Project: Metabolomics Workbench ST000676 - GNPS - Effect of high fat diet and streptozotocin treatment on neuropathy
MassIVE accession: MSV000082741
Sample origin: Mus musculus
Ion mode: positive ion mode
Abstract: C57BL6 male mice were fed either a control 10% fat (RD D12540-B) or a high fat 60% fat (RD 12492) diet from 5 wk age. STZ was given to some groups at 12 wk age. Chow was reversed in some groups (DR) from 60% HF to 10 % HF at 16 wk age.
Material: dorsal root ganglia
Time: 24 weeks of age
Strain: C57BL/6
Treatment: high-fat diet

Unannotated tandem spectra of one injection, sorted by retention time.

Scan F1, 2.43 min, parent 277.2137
81.073 2
95.048 2
95.085 4
98.980 3
109.103 2
119.049 4
147.083 7
157.019 7
158.012 4
165.088 8
175.107 6
178.126 3
192.090 3
193.116 2
193.138 3
199.027 2
217.053 8
221.123 2
235.170 3
235.194 3
260.123 6
277.216 100

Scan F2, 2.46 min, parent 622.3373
162.946 2
184.075 5
242.287 3
317.117 3
321.142 3
327.073 2
343.207 5
344.218 2
447.209 3
447.228 2
459.206 2
503.229 5
506.258 3
506.311 4
546.375 3
562.204 2
562.255 2
562.310 8
562.349 5
563.266 2
563.327 6
622.346 100

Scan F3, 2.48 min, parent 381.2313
102.128 3
321.209 100
322.215 2

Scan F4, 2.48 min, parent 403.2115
59.065 2
135.079 2
149.061 1
283.261 2
298.281 1
301.149 4
321.210 45
326.306 2
339.229 4
343.201 24
362.241 4
385.313 3
386.317 2
386.339 1
403.213 100

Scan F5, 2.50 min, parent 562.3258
104.108 1
104.123 1
198.229 1
242.245 1
282.271 1
283.317 1
284.248 1
284.256 3
284.305 3
284.329 13
307.265 13
467.030 1
502.456 2
503.231 2
503.254 13
503.278 2
545.289 1
545.380 2
545.416 3
562.329 100

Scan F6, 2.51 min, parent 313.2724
65.041 2
91.054 84
121.026 3
149.023 100
170.112 2
197.103 2
205.086 31
254.284 5
268.275 5
281.246 3
295.319 6
296.227 4
296.273 7
313.275 25

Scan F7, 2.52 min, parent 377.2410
59.064 1
98.976 1
133.094 1
149.024 1
149.098 1
150.024 1
160.986 1
172.114 2
217.056 2
230.254 1
235.071 2
236.054 1
256.961 11
261.041 3
293.203 2
316.974 1
316.998 1
334.164 2
336.188 17
359.195 3
359.308 3
377.243 100

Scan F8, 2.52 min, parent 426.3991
59.067 7
85.029 19
109.096 9
137.130 9
149.137 15
179.179 6
191.179 19
306.231 24
325.194 33
350.341 41
351.321 7
368.327 10
368.356 100
385.207 9
385.232 21
390.283 6
391.354 79
408.363 9
408.381 15
409.346 25
409.366 50
409.396 15

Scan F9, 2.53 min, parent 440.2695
88.114 8
135.077 3
151.143 3
215.139 5
296.290 14
311.115 6
321.210 100
322.210 14
365.298 5
368.331 10
380.168 5
380.237 31
380.255 45
381.282 3
382.330 10
382.349 18
395.257 14
405.278 4
405.357 11
405.376 24
422.412 11
423.365 4

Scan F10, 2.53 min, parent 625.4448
59.064 3
121.099 2
270.273 3
301.143 5
327.229 1
347.284 4
462.263 3
503.163 3
518.196 5
527.279 1
565.207 5
565.310 4
589.444 5
590.147 2
590.214 2
590.241 7
607.481 3
625.440 100

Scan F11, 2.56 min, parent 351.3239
59.066 2
85.062 1
88.115 1
95.086 3
109.104 18
121.027 5
121.104 5
123.110 4
127.083 2
127.111 1
149.060 7
151.146 14
163.110 2
165.167 5
175.093 12
191.173 4
196.141 3
291.283 7
297.917 2
333.302 11
334.245 2
351.323 100

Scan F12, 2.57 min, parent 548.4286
119.085 3
270.279 100
279.161 2
531.278 10
548.429 13

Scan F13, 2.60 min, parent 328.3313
59.063 100
270.281 14
280.299 4
310.309 31
311.282 3
311.303 10
328.330 96

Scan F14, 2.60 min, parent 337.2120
59.063 100
97.068 2
121.067 2
279.095 3
310.307 3
310.331 2
319.258 2
320.290 3
337.214 65

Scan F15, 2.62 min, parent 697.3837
525.177 5
581.245 23
637.305 100

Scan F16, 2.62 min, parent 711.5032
74.097 4
75.104 1
133.085 1
221.132 1
526.414 7
526.442 2
651.462 1
651.502 1
702.996 5
703.019 4
711.495 100

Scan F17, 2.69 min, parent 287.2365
83.086 4
102.091 4
107.053 9
109.100 5
121.067 9
133.064 4
135.079 23
147.081 6
149.094 20
161.093 5
163.108 8
165.163 7
175.109 4
189.129 4
203.139 8
231.174 8
245.149 7
269.228 6
270.165 10
270.212 6
270.279 96
287.236 100

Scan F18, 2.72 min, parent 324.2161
72.090 2
95.092 3
107.085 2
121.028 5
134.066 3
139.015 4
145.106 2
149.022 59
181.056 4
197.101 4
205.087 23
223.116 7
279.161 59
282.128 3
289.165 11
289.251 4
292.286 5
307.132 3
307.173 5
307.261 11
307.278 3
324.214 100

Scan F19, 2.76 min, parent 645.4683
133.084 3
155.100 2
172.116 12
177.102 2
296.311 2
313.316 2
350.221 5
353.216 3
359.044 3
360.049 2
367.155 3
460.284 8
464.009 3
547.355 9
550.062 3
585.210 3
585.251 7
610.126 9
610.159 4
628.411 3
636.949 12
645.468 100

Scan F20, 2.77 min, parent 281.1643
121.027 3
122.031 3
123.034 4
149.023 50
150.026 77
151.028 100
205.080 3
206.091 4
207.090 16
281.164 25

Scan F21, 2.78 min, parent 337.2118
59.063 100
279.095 6
337.213 73

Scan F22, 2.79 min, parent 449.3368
59.062 40
129.106 2
231.134 3
355.385 9
414.343 4
431.389 3
449.342 100

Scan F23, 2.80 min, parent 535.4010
71.088 2
85.103 1
89.061 5
117.099 1
133.083 4
177.112 8
221.143 2
256.298 10
256.959 3
257.304 18
311.272 2
313.314 1
394.348 6
406.236 2
406.256 2
414.757 2
475.222 2
475.276 1
518.360 3
526.882 21
526.913 3
535.398 100

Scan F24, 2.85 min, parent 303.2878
81.075 13
107.048 35
121.031 14
135.078 100
145.056 12
149.059 36
149.074 12
149.100 15
163.112 55
173.094 12
177.088 15
177.099 7
189.125 20
191.107 25
198.971 10
229.150 15
229.163 7
242.942 11
247.173 60
285.294 21
286.153 17
286.279 17

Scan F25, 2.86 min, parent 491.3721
89.059 7
133.085 10
169.092 2
177.112 5
182.096 3
265.166 2
357.325 3
362.207 3
362.227 9
418.268 3
441.271 3
447.291 5
448.271 6
448.297 4
456.357 4
459.295 4
474.295 2
474.320 6
474.337 5
482.861 62
483.365 3
491.376 100

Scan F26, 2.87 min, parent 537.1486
73.049 3
207.036 8
223.063 18
256.296 3
266.998 23
281.048 14
282.049 4
297.085 5
355.072 82
371.103 100
403.218 2
429.087 3
477.253 6
503.098 3
504.130 2
519.112 2
519.135 2
519.157 3
528.388 3
537.149 9

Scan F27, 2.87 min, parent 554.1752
73.048 3
207.032 15
223.063 40
266.999 27
281.051 33
297.083 10
341.018 6
355.070 94
371.101 100
429.088 3
445.119 4
503.107 2
519.139 9
537.151 15
554.177 31

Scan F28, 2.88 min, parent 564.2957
161.961 5
256.301 5
309.285 3
355.070 2
443.227 60
461.233 6
503.172 3
504.278 100
564.298 52

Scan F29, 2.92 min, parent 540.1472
184.138 22
256.299 52
257.296 20
269.004 24
326.968 19
341.022 27
356.075 34
357.080 36
358.069 60
372.109 43
373.097 48
374.091 23
374.107 54
400.988 100
415.044 20
489.047 24
504.281 29
505.071 22
505.095 54
523.088 40
523.109 30
523.411 23

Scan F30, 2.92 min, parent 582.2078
59.059 1
177.130 2
223.063 2
256.296 15
257.311 1
267.004 2
281.048 2
283.253 1
297.086 2
301.145 1
303.149 1
355.068 4
355.090 1
371.099 10
429.082 1
519.142 2
519.156 1
522.276 1
537.152 3
547.133 1
565.318 3
582.207 100
